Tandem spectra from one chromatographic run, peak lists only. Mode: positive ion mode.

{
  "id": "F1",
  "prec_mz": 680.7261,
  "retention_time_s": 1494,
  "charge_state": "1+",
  "mz_array": [662.8586, 661.8189, 663.8895, 644.8287, 643.7577, 399.4749, 263.2555],
  "intensity_array": [100, 64, 12, 11, 6, 5, 5]
}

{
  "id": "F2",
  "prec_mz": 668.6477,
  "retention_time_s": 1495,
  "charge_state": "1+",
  "mz_array": [668.6407, 283.2817, 650.6335, 282.2783, 265.2706, 301.2921, 264.2677, 300.2888, 284.2850, 266.2582, 302.2950, 632.6246, 253.2714, 252.2678, 267.2583, 385.3861, 440.4466, 386.3871],
  "intensity_array": [100, 24, 23, 20, 17, 14, 12, 11, 9, 8, 7, 4, 4, 4, 3, 2, 1, 1]
}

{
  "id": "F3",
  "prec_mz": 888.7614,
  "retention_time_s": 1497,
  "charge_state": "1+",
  "mz_array": [870.7584, 871.7568, 853.7482, 610.3376, 592.5802, 589.5029, 852.8160, 591.5383, 588.5360, 593.5312, 609.3225, 595.4761, 601.6280],
  "intensity_array": [100, 63, 20, 11, 10, 10, 9, 9, 8, 8, 5, 5, 5]
}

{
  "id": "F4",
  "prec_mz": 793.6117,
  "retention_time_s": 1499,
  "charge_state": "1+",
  "mz_array": [775.7435, 761.6221, 355.1721, 196.9594, 743.5798, 775.0381, 757.7521, 737.5808, 729.6119, 527.2540, 669.5065, 609.5493, 776.5603, 762.7505, 711.5942, 723.4894],
  "intensity_array": [100, 23, 12, 11, 9, 7, 7, 7, 6, 6, 6, 6, 5, 5, 5, 4]
}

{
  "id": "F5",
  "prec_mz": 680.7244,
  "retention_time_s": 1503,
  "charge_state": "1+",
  "mz_array": [680.7220, 662.7130, 352.3930, 661.7036, 368.3876, 353.3960, 367.3750, 278.2472, 366.3725, 296.2938, 663.7195, 314.3046, 296.2577, 278.2829],
  "intensity_array": [100, 4, 3, 2, 2, 1, 1, 1, 1, 1, 1, 1, 1, 1]
}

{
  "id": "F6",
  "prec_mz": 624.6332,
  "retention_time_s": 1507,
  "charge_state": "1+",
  "mz_array": [606.6691, 356.4020, 300.3474, 607.3373],
  "intensity_array": [100, 21, 19, 4]
}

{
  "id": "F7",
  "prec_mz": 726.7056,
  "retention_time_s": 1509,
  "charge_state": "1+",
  "mz_array": [708.6884, 707.6904, 668.7277, 690.6616, 709.6765, 670.6039],
  "intensity_array": [100, 47, 9, 7, 7, 5]
}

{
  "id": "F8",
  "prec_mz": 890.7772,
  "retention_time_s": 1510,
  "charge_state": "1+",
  "mz_array": [872.8256, 873.8121, 855.7961, 597.4988, 596.5275, 599.5948, 595.4988, 573.6248, 598.5269, 612.2822, 854.8289, 575.5906, 594.4871, 593.5589],
  "intensity_array": [100, 78, 35, 25, 24, 11, 10, 8, 8, 7, 6, 6, 5, 4]
}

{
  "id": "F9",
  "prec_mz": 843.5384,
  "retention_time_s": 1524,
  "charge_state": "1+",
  "mz_array": [565.2736, 825.8162, 503.2806, 577.4634],
  "intensity_array": [100, 9, 6, 5]
}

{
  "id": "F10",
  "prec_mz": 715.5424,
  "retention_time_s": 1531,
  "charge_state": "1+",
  "mz_array": [696.7474, 697.7174, 678.7518, 679.7576],
  "intensity_array": [100, 55, 9, 5]
}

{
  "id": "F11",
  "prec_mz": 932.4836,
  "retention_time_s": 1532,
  "mz_array": [654.2494, 653.3090, 914.8323, 594.2759, 872.5613, 913.8453, 622.1938],
  "intensity_array": [100, 32, 10, 8, 6, 5, 4]
}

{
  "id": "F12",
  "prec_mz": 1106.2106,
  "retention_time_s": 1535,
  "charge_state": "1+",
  "mz_array": [553.6095, 554.6125, 552.6063],
  "intensity_array": [100, 51, 50]
}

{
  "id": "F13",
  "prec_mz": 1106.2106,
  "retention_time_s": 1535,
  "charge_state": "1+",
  "mz_array": [553.6557, 552.7350, 554.5632],
  "intensity_array": [100, 51, 50]
}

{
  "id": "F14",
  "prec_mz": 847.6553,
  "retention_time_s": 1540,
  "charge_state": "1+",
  "mz_array": [829.8185, 829.0479, 811.7374, 689.5471, 581.4524, 830.8004],
  "intensity_array": [100, 13, 10, 8, 6, 6]
}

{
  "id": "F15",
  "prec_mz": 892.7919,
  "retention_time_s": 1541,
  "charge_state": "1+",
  "mz_array": [875.7928, 874.8887, 597.5812, 599.5746, 596.5653, 598.5635, 857.8672, 595.5938, 601.5787, 600.5872, 594.4833, 575.5481],
  "intensity_array": [100, 43, 27, 19, 19, 15, 14, 12, 7, 6, 5, 4]
}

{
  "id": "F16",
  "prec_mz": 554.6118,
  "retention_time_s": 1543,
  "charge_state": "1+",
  "mz_array": [554.6126, 297.3337, 296.3303, 535.5991, 536.6033, 298.3371, 301.3282, 300.3253],
  "intensity_array": [100, 21, 14, 10, 6, 5, 2, 2]
}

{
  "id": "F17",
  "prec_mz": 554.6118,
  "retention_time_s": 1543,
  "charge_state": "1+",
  "mz_array": [535.8493, 536.7919],
  "intensity_array": [100, 7]
}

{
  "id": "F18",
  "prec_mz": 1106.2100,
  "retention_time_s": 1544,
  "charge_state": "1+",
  "mz_array": [553.6096, 552.6063, 554.6129],
  "intensity_array": [100, 50, 50]
}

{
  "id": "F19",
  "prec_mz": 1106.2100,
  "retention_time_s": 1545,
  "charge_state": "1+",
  "mz_array": [553.6606, 552.7164, 554.6371],
  "intensity_array": [100, 51, 51]
}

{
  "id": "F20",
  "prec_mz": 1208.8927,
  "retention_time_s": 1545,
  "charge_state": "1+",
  "mz_array": [1190.9583, 835.8934, 1172.9150, 853.7966, 1192.0043, 664.5425],
  "intensity_array": [100, 28, 9, 8, 7, 5]
}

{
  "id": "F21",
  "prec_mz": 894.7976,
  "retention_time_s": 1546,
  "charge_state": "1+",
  "mz_array": [877.8152, 876.9747, 617.5493, 598.5720, 597.5581, 599.5595, 849.7856, 876.1556, 596.5356, 859.8130, 858.9411, 600.6461, 595.5665, 862.6866, 575.6547],
  "intensity_array": [100, 78, 31, 28, 22, 19, 15, 12, 10, 9, 8, 6, 6, 5, 4]
}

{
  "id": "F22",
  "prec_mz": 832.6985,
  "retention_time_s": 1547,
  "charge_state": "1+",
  "mz_array": [814.8141, 815.7098, 576.6416, 796.8154],
  "intensity_array": [100, 7, 7, 6]
}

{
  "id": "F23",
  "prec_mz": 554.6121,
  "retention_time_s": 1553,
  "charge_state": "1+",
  "mz_array": [535.8222, 536.8200],
  "intensity_array": [100, 13]
}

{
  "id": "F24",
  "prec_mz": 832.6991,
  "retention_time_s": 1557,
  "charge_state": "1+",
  "mz_array": [814.8397, 815.6880, 796.7800],
  "intensity_array": [100, 11, 5]
}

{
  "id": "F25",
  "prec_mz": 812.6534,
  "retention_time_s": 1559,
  "mz_array": [535.3188, 534.3563],
  "intensity_array": [100, 13]
}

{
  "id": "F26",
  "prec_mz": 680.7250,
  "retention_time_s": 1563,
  "mz_array": [680.7255, 662.8018, 423.3872, 661.9932, 424.4040, 644.7597, 233.1678, 473.4537, 663.6761, 405.3728, 474.4639, 356.4138],
  "intensity_array": [100, 33, 7, 4, 4, 3, 3, 3, 2, 2, 2, 2]
}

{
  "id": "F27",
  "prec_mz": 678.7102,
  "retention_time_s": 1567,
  "mz_array": [660.7941, 661.7150, 323.3609, 423.4226, 422.4725, 473.4457, 233.1412, 324.3739, 405.4411, 215.2132],
  "intensity_array": [100, 55, 43, 30, 21, 15, 9, 9, 9, 5]
}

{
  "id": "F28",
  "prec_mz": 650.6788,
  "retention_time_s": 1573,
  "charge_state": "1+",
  "mz_array": [323.2995, 295.2767, 356.3484, 328.3239, 351.3261, 618.6366, 632.6406],
  "intensity_array": [100, 72, 14, 13, 9, 7, 6]
}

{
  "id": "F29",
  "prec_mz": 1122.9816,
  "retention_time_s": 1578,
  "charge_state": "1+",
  "mz_array": [1122.9879, 1105.0138, 1087.0593, 1088.2255, 1106.1488, 694.6772, 1091.0103, 844.9378, 1063.0309, 1095.8075, 693.8820, 714.5654, 738.8937],
  "intensity_array": [100, 74, 11, 7, 6, 6, 5, 4, 4, 3, 3, 3, 3]
}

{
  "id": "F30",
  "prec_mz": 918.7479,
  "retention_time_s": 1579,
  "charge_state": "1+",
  "mz_array": [901.8303, 623.6161, 595.5949, 901.2227, 597.6193, 883.8109, 625.6151, 621.5764],
  "intensity_array": [100, 51, 28, 15, 10, 9, 9, 8]
}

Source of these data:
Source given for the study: soil microbial community
Acquired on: LTQ Orbitrap Velos Pro
Preparation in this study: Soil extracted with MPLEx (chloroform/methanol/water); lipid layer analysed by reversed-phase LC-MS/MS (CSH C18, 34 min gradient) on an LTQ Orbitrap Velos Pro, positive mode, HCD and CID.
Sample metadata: treatment: rewetting with water to 19% gravimetric water; time: 30 min after wet-up; material: arid grassland soil; method: LC-MS/MS positive mode, reversed-phase lipidomics
Data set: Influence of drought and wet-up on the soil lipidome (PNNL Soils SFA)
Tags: soil lipidomics, drought, wet-up
